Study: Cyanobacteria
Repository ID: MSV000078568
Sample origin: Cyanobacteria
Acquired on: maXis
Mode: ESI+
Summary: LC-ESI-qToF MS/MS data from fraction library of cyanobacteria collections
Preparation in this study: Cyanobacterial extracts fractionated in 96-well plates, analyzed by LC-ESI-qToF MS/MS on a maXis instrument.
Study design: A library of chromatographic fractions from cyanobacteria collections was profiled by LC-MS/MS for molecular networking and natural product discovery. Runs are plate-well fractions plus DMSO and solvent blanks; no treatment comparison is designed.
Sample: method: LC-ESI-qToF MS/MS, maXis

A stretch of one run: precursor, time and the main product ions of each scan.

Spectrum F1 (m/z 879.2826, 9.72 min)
LOW: m/z 158.9579 / 172.1176 / 226.9462 / 298.0303 / 301.2309 / 336.9109 / 382.0199 / 400.7970 / 437.1439 / 468.5243 / 470.5586 / 470.6967 / 471.2076 / 471.7942 / 472.2525 / 472.8885 / 476.9904 / 498.9171 / 522.6647 / 523.5892 / 526.7770 / 600.1804 / 609.4706 / 672.8347 / 676.1998 / 736.7580 / 806.7047 / 811.0010 / 861.5527 / 865.7524
MID: m/z 472.1062 / 474.1023 / 475.1073 / 522.5903
HIGH: m/z 471.1036 / 473.1024

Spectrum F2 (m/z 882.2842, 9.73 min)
LOW: m/z 173.1139 / 174.1078 / 175.1177 / 289.0623 / 347.1768 / 350.1648 / 363.9286 / 389.0110 / 400.8409 / 430.9036 / 463.2433 / 471.1718 / 476.1145 / 522.3098 / 523.5978 / 567.3492 / 622.8392 / 628.8140 / 658.5081 / 662.1546 / 750.3802 / 832.9121 / 879.6871 / 880.6614
MID: m/z 116.0544 / 172.1141 / 226.9465 / 336.9182 / 387.2152 / 472.1083 / 474.1071 / 475.1033 / 522.5894 / 608.8827
HIGH: m/z 471.1037 / 473.1003

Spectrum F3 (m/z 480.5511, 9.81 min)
LOW: m/z 140.1454 / 195.1140 / 202.1035 / 228.2326 / 254.2942 / 271.3240 / 276.9391 / 288.9236 / 305.8462 / 314.1758 / 321.1605 / 326.8279 / 344.1388 / 345.8875 / 355.1432 / 397.0842 / 410.3163 / 437.2397 / 439.1315 / 439.2896 / 439.3538 / 440.1239 / 441.3110 / 477.3092 / 478.3229
MID: m/z 279.1928
HIGH: m/z 480.5497

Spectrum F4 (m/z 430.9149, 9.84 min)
LOW: m/z 77.9629 / 133.0948 / 149.0692 / 151.1125 / 158.1058 / 164.8635 / 177.1197 / 192.1146 / 227.9536 / 228.9486 / 313.2485 / 320.8612 / 360.9048 / 365.9892 / 369.2596 / 397.0759 / 410.3271 / 410.7999 / 412.3464 / 427.3452 / 428.2291 / 428.3490 / 428.7417 / 429.2234 / 429.2523 / 429.3004 / 429.3574
MID: m/z 158.9627 / 174.0972 / 184.8919 / 191.1008 / 294.9336 / 362.9266 / 428.3080
HIGH: m/z 226.9510

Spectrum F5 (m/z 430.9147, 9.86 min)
LOW: m/z 169.0192 / 185.9823 / 247.8724 / 278.9001 / 320.8609 / 325.2359 / 333.2785 / 335.2580 / 345.1956 / 358.3121 / 362.9185 / 365.2778 / 367.3116 / 374.3102 / 382.8358 / 383.2969 / 428.2326 / 428.3211 / 428.3598
MID: m/z 158.9636 / 227.9505 / 429.2905
HIGH: m/z 226.9516

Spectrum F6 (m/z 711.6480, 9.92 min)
LOW: m/z 207.0996 / 226.9467 / 228.9577 / 231.0948 / 232.8955 / 238.9084 / 242.9181 / 277.1013 / 296.7363 / 299.0791 / 340.9045 / 350.9360 / 362.9090 / 364.3235 / 367.2431 / 370.3340 / 393.7871 / 430.9128 / 437.1936 / 444.1123 / 453.3624 / 486.2514 / 507.1424 / 555.3480 / 635.8355 / 641.4688 / 643.2091 / 674.4203 / 707.4557 / 708.4557 / 708.9547 / 709.4999 / 709.6437
MID: m/z 368.3221 / 369.3199
HIGH: m/z 367.3177

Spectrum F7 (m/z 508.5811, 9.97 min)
LOW: m/z 192.1399 / 254.2905 / 256.2655 / 256.2975 / 258.2957 / 270.3141 / 284.2919 / 325.0462 / 330.2592 / 360.1801 / 364.7993 / 371.1714 / 374.8924 / 399.2770 / 435.7849 / 463.5482 / 465.5107 / 499.3479 / 506.4355
MID: m/z 397.2255 / 506.5610
HIGH: m/z 508.5786

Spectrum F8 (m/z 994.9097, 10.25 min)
LOW: m/z 158.9606 / 160.9719 / 164.1234 / 226.9500 / 281.7661 / 325.1536 / 362.1693 / 388.8504 / 400.0725 / 412.3590 / 430.9233 / 432.8313 / 494.5689 / 495.2944 / 518.3649 / 522.1282 / 522.3557 / 522.7105 / 522.7651 / 522.7988 / 524.7681 / 593.3109 / 603.5696 / 627.4427 / 660.7986 / 724.8249 / 732.8632 / 827.2587 / 837.2379 / 897.2776 / 922.7400 / 928.7291 / 994.9112
MID: m/z 524.6038
HIGH: m/z 522.5959 / 523.5991

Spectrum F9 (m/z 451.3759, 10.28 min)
LOW: m/z 119.0854 / 222.0720 / 254.2461 / 260.2506 / 315.1437 / 338.3414 / 359.2552 / 381.2922 / 413.2679 / 448.8486
MID: m/z 143.0921 / 181.0219 / 328.2188 / 401.1165
HIGH: m/z 451.3756

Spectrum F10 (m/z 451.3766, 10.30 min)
LOW: m/z 103.0535 / 120.9101 / 153.0493 / 164.0113 / 189.1581 / 231.2041 / 259.0285 / 261.1373 / 316.0663 / 338.3290 / 381.3359 / 445.4981 / 449.7385
MID: m/z 339.3376 / 342.3114 / 351.8281
HIGH: m/z 451.3738

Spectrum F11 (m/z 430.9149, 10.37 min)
LOW: m/z 109.1000 / 162.9398 / 163.0059 / 226.9115 / 227.0854 / 227.9562 / 228.9550 / 242.0753 / 252.8750 / 293.1747 / 294.9475 / 311.2928 / 356.9119 / 360.3231 / 361.3287 / 362.9208 / 373.3020 / 388.8580 / 391.1259 / 391.2912 / 393.3727 / 410.4373 / 428.3028 / 428.7315 / 429.0547 / 429.3079 / 429.3376
MID: m/z 158.9644 / 196.1301
HIGH: m/z 226.9513

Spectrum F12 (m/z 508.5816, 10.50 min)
LOW: m/z 124.1153 / 158.9642 / 167.0301 / 172.1176 / 222.1696 / 226.9507 / 243.2845 / 256.2618 / 256.2961 / 261.0504 / 271.3208 / 284.2873 / 285.2916 / 306.8963 / 349.8037 / 382.8335 / 383.6830 / 398.8630 / 406.2225 / 420.8042 / 437.1565 / 444.1546 / 464.5172 / 474.2964 / 483.9197 / 492.5459 / 502.7286 / 504.8685 / 505.3285 / 506.3674 / 506.4214
HIGH: m/z 508.5786

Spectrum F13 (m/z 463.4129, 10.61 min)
MID: m/z 140.8674 / 146.0930 / 148.8532 / 158.9660 / 212.2411 / 213.8942 / 226.9539 / 242.2767 / 243.1604 / 252.8672 / 270.3055 / 322.9608 / 324.0132 / 460.2797 / 460.7813 / 461.2702
HIGH: m/z 463.4088

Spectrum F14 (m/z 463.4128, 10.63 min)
MID: m/z 109.1022 / 151.1030 / 160.0742 / 181.9898 / 228.9099 / 242.2824 / 244.9484 / 326.9075 / 394.2144 / 399.2968 / 428.2352 / 445.4731 / 456.8703 / 460.7712
HIGH: m/z 226.9528 / 242.2180 / 463.4111

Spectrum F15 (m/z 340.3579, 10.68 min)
LOW: m/z 74.0659 / 97.1020 / 100.0829 / 135.1243 / 151.8452 / 159.0735 / 184.8902 / 186.1861 / 226.2136 / 257.8925 / 270.3088 / 282.2708 / 303.3006 / 321.3145 / 322.3138
MID: m/z 338.3414
HIGH: m/z 340.3568

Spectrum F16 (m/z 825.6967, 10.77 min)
MID: m/z 135.0839 / 189.1635 / 192.8632 / 207.1722 / 214.9873 / 219.1836 / 226.9777 / 279.1939 / 280.8882 / 295.2232 / 330.2445 / 355.2448 / 362.9246 / 385.1934 / 417.7520 / 430.9145 / 487.3850 / 547.2363 / 574.4208 / 599.9811 / 660.8295 / 666.8549 / 679.3975 / 682.8934 / 696.3991 / 702.8691 / 718.7347 / 758.5430 / 758.7403 / 760.2706 / 777.8055 / 808.6740 / 823.5315
HIGH: m/z 226.9505 / 573.4105 / 825.6962

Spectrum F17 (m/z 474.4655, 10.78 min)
LOW: m/z 116.0565 / 117.0739 / 158.9680 / 174.1112 / 196.0354 / 236.0348 / 249.0741 / 258.9900 / 267.1277 / 270.0209 / 292.9022 / 317.2385 / 325.2827 / 336.8344 / 358.0110 / 364.9205 / 376.3462 / 377.3473 / 390.9646 / 408.9911 / 411.9751 / 419.4091 / 430.9162 / 435.3160 / 438.7685 / 453.9012 / 472.2354
MID: m/z 172.1152 / 200.9498 / 226.9524 / 471.1105 / 471.3203 / 472.1046 / 472.3484 / 472.4881
HIGH: m/z 474.4656

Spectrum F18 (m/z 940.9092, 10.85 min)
LOW: m/z 242.9216 / 313.1786 / 337.1598 / 395.2820 / 396.1768 / 404.2675 / 470.1404 / 566.8933 / 595.4316 / 622.8200 / 670.3854 / 744.7923 / 862.0737 / 883.8015 / 894.7520 / 903.8062
MID: m/z 158.9599 / 227.9563 / 289.1573 / 294.9326 / 430.9139 / 488.8010 / 494.5680 / 495.5632 / 498.8994 / 524.6033 / 568.8964 / 569.8984 / 702.8721 / 711.7831 / 770.8503 / 845.8352 / 938.8315
HIGH: m/z 226.9517 / 522.5960 / 523.5990

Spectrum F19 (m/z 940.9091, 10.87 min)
LOW: m/z 205.1253 / 211.0973 / 227.9500 / 229.0030 / 244.9201 / 282.1837 / 288.9168 / 317.9904 / 329.0482 / 362.9265 / 375.2889 / 430.9140 / 465.1945 / 482.3753 / 488.8269 / 494.5200 / 498.9041 / 499.8976 / 508.5762 / 515.3646 / 523.5223 / 561.3351 / 566.8964 / 569.3611 / 634.8742 / 770.8483 / 796.7527 / 906.7816 / 937.6418
MID: m/z 158.9641 / 494.5632 / 524.6015 / 702.8609
HIGH: m/z 226.9492 / 522.5952 / 523.6014

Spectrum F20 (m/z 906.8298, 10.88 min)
MID: m/z 203.8387 / 217.0198 / 227.9558 / 289.1466 / 294.9344 / 295.9388 / 301.1719 / 362.9262 / 380.8884 / 386.2716 / 410.4772 / 420.7915 / 427.8760 / 430.9104 / 441.2969 / 452.5193 / 460.2278 / 491.4394 / 494.5669 / 522.2560 / 522.6005 / 552.2659 / 566.8961 / 593.2615 / 605.0560 / 689.4560 / 702.8682 / 704.3524 / 761.7352 / 770.8538 / 771.8761 / 793.5304 / 838.8505 / 903.5585
HIGH: m/z 158.9625 / 226.9509

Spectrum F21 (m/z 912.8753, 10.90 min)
LOW: m/z 227.9544 / 299.0411 / 301.1788 / 364.9884 / 431.9021 / 439.5229 / 573.7477 / 591.2708 / 730.3212 / 823.7466
MID: m/z 158.9613 / 226.9525 / 252.2437 / 298.9619 / 362.9239 / 366.8426 / 402.2484 / 462.9987 / 496.5698 / 509.5879 / 522.5945 / 523.5995 / 636.8896 / 702.3508 / 704.8797 / 709.7760 / 741.7630 / 780.7877 / 785.7117 / 788.8837 / 807.3769 / 832.7277 / 895.4350 / 909.5197
HIGH: m/z 494.5637 / 495.5658

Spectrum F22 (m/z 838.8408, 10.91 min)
LOW: m/z 226.7527 / 279.1895 / 301.2103 / 330.8885 / 337.8542 / 349.2047 / 350.8170 / 421.3434 / 472.8888 / 498.9293 / 553.4272 / 634.5419 / 705.4409 / 705.8744 / 749.4105 / 770.8589 / 835.5468
MID: m/z 158.9028 / 158.9645 / 227.9551 / 362.9280 / 430.9146 / 441.3123 / 469.8122 / 473.8284 / 498.8963 / 500.4108 / 526.8686 / 634.8782 / 702.8615 / 703.8823 / 704.2202 / 715.8080 / 771.8661
HIGH: m/z 226.9519 / 566.8904

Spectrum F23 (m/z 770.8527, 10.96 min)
LOW: m/z 75.0593 / 90.9756 / 115.0712 / 131.0478 / 235.1341 / 242.9263 / 258.1643 / 384.0067 / 396.3549 / 402.0454 / 402.3328 / 410.2197 / 431.9207 / 432.9281 / 486.3177 / 492.4510 / 563.0107 / 568.9008 / 703.3914 / 768.4780 / 768.6458
MID: m/z 158.9626 / 362.9284 / 395.3491 / 499.9107 / 566.8832 / 567.9059 / 634.8730 / 635.8882 / 636.8775 / 702.8604 / 722.7901 / 768.5465
HIGH: m/z 226.9498 / 430.9132 / 498.9003

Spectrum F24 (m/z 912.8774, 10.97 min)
LOW: m/z 132.9916 / 243.9400 / 253.8810 / 377.1653 / 388.8542 / 430.9080 / 439.8574 / 453.8843 / 461.3607 / 481.5584 / 495.7159 / 504.2651 / 510.8745 / 533.3759 / 559.2249 / 569.3519 / 605.9042 / 650.3062 / 664.8260 / 673.7389 / 760.8248 / 812.7936 / 824.5018 / 847.0276 / 873.0240
MID: m/z 158.9631 / 226.9520 / 227.9652 / 350.8692 / 362.9231 / 494.3711 / 496.5749 / 566.8898 / 790.7699
HIGH: m/z 494.5658 / 495.5683

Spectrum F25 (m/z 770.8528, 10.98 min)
LOW: m/z 263.1544 / 352.8931 / 364.9290 / 432.9167 / 514.7368 / 537.8714 / 591.3634
MID: m/z 91.0573 / 148.0723 / 164.9940 / 221.0822 / 227.9538 / 242.9400 / 294.9286 / 363.9369 / 402.9437 / 431.9190 / 441.3045 / 452.2362 / 456.8300 / 496.8819 / 499.8963 / 566.8882 / 600.4440 / 635.8735 / 702.8544 / 703.8769 / 709.3103 / 767.5479 / 770.8552
HIGH: m/z 158.9632 / 226.9513 / 362.9254 / 430.9115 / 498.8993 / 634.8698

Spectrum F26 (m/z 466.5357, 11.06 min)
LOW: m/z 100.0769 / 158.9605 / 188.0346 / 227.9531 / 239.0932 / 262.8640 / 346.3467 / 400.9925 / 430.9203 / 463.2649 / 463.4138 / 464.5153
MID: m/z 445.1997
HIGH: m/z 466.5333

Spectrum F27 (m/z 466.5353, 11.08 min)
LOW: m/z 95.0874 / 154.0951 / 243.2970 / 285.1035 / 314.3030 / 314.3489 / 354.2813 / 354.7992 / 359.2096 / 381.3358 / 397.3184 / 451.3057 / 463.7750 / 464.8300
MID: m/z 158.9624 / 226.9550 / 464.5136
HIGH: m/z 466.5336

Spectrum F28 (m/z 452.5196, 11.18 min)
LOW: m/z 111.1134 / 171.0489 / 184.8930 / 191.9936 / 226.9538 / 228.2298 / 228.2629 / 245.9962 / 268.2285 / 298.9213 / 311.1215 / 317.9197 / 320.8557 / 320.9005 / 338.9309 / 342.3066 / 370.8158 / 379.2130 / 386.1707 / 386.2685 / 430.9124 / 435.0829 / 449.3715 / 450.3438
MID: m/z 259.0248 / 449.4558 / 451.0100
HIGH: m/z 452.5195

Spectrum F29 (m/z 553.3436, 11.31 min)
LOW: m/z 208.1784 / 223.0637 / 256.2557 / 276.8998 / 298.3092 / 309.2848 / 310.2972 / 340.3579 / 368.8972 / 422.3208 / 430.9166 / 442.2182 / 443.2211 / 491.4317 / 492.5600 / 494.5660 / 496.9002 / 497.7093 / 498.5698 / 499.2829 / 500.2877 / 504.1046 / 515.2885 / 521.4694 / 534.5560 / 539.3119 / 550.3044 / 550.4539 / 550.5483 / 551.5044 / 553.3431
MID: m/z 441.2167 / 550.6288 / 551.6243
HIGH: m/z 497.2792 / 498.2819

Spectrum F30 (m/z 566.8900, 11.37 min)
LOW: m/z 269.3020 / 279.1930 / 297.0111 / 310.3131 / 434.8753 / 498.8959 / 520.5793 / 536.2852 / 548.5713 / 563.4343
MID: m/z 90.9767 / 106.0758 / 160.9669 / 219.1866 / 227.9593 / 280.2982 / 282.2735 / 283.2616 / 294.9466 / 297.3405 / 363.0032 / 363.9350 / 399.6985 / 419.2831 / 430.9117 / 431.9128 / 466.5396 / 489.4172 / 497.0243 / 519.0314 / 521.5992 / 564.4475 / 564.4807
HIGH: m/z 158.9619 / 226.9500 / 362.9246

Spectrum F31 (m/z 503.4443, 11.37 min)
LOW: m/z 183.8633 / 226.9474 / 228.9580 / 320.8553 / 371.1559 / 394.3290 / 437.1361 / 459.3325 / 469.2993 / 500.4245 / 501.3139 / 501.4313
MID: m/z 97.1186 / 158.9657 / 184.8935 / 252.8835 / 284.2842 / 301.1704 / 330.3242 / 374.2990 / 388.8466 / 500.5132 / 501.2798 / 501.3461 / 501.3822 / 501.5214
HIGH: m/z 503.4431

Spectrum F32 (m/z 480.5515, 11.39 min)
LOW: m/z 106.9486 / 174.1418 / 225.1937 / 254.2868 / 256.2966 / 278.9332 / 298.3017 / 439.1309 / 477.3264 / 478.2443 / 478.5229
MID: m/z 441.2925
HIGH: m/z 480.5462

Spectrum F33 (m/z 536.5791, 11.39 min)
LOW: m/z 116.8757 / 184.8846 / 256.0577 / 266.2856 / 282.2838 / 282.3073 / 284.3255 / 285.3048 / 294.9356 / 328.9433 / 332.8643 / 374.8724 / 441.3049 / 447.7647 / 453.7875 / 455.3478 / 465.7911 / 471.1328 / 473.5074 / 487.8018 / 499.2802 / 503.5988 / 508.2770 / 521.7729 / 533.1777 / 533.3423 / 533.3983 / 533.4653 / 534.3268 / 534.4054 / 534.4890 / 534.5574 / 534.8380
MID: m/z 158.9690 / 284.2925
HIGH: m/z 536.5782

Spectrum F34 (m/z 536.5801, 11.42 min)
LOW: m/z 102.0899 / 151.1419 / 167.0686 / 190.8615 / 227.9559 / 249.1430 / 254.2790 / 258.1576 / 285.2880 / 307.8018 / 318.7977 / 336.9180 / 363.8146 / 422.9214 / 437.9055 / 445.3841 / 453.8032 / 471.7809 / 474.7686 / 491.2498 / 502.8729 / 515.3959 / 531.4033 / 533.3136 / 533.8441 / 533.9316 / 534.3409 / 534.8264
MID: m/z 194.1864 / 226.9503 / 270.3118 / 284.2930 / 494.5521 / 519.5612 / 534.5573
HIGH: m/z 536.5726

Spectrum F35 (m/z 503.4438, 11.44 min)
LOW: m/z 112.0721 / 158.9556 / 227.9593 / 252.8792 / 266.2763 / 301.1656 / 302.1785 / 320.8638 / 364.2632 / 437.3524 / 495.2377 / 500.1408 / 501.3430 / 501.4022 / 501.4598
MID: m/z 184.8873 / 373.2408 / 500.5205 / 501.5325
HIGH: m/z 503.4412

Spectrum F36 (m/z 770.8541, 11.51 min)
LOW: m/z 72.9278 / 154.0184 / 159.8551 / 165.0911 / 200.9536 / 227.9551 / 263.1239 / 264.9429 / 300.2197 / 406.8966 / 417.9999 / 440.9516 / 467.0208 / 468.9066 / 469.4412 / 501.9277 / 520.4285 / 566.9844 / 568.8959 / 636.5036 / 671.4417 / 720.8434 / 721.1588
MID: m/z 158.9630 / 235.1335 / 294.9438 / 392.1973 / 567.8932 / 700.4540 / 702.8661
HIGH: m/z 226.9510 / 362.9279 / 430.9132 / 498.9013 / 566.8903 / 634.8765

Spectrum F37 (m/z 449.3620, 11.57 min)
LOW: m/z 216.9238 / 316.8882
MID: m/z 107.9660 / 226.9554 / 243.9498 / 253.1209 / 256.3132 / 259.0289 / 383.2744 / 431.4087 / 446.3057 / 447.2901 / 447.4700
HIGH: m/z 449.3587

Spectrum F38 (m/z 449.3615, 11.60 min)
MID: m/z 447.3471
HIGH: m/z 137.0970 / 147.1125 / 180.9870 / 188.9814 / 226.9500 / 228.2659 / 238.1434 / 242.9279 / 243.9426 / 259.0303 / 306.8429 / 311.9189 / 357.1193 / 370.8109 / 381.2583 / 431.0735 / 446.1917 / 449.3630

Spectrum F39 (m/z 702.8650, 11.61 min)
LOW: m/z 363.9387 / 490.8708 / 548.5869 / 699.5851
MID: m/z 144.0123 / 191.1422 / 227.9530 / 261.1500 / 292.1022 / 294.9379 / 304.1882 / 309.1968 / 312.3265 / 339.3337 / 345.1660 / 364.9394 / 382.3157 / 431.9072 / 494.5607 / 499.8973 / 500.9317 / 548.4191 / 566.8907 / 570.3969 / 600.8682 / 615.1542 / 633.5093 / 634.8768 / 682.9188 / 699.4834 / 700.4896
HIGH: m/z 158.9621 / 226.9516 / 362.9244 / 430.9145 / 498.9019

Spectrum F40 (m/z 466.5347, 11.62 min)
LOW: m/z 198.9638 / 243.2907
MID: m/z 226.9494 / 331.0513 / 362.9194 / 367.4073 / 464.3086 / 464.5144
HIGH: m/z 466.5327
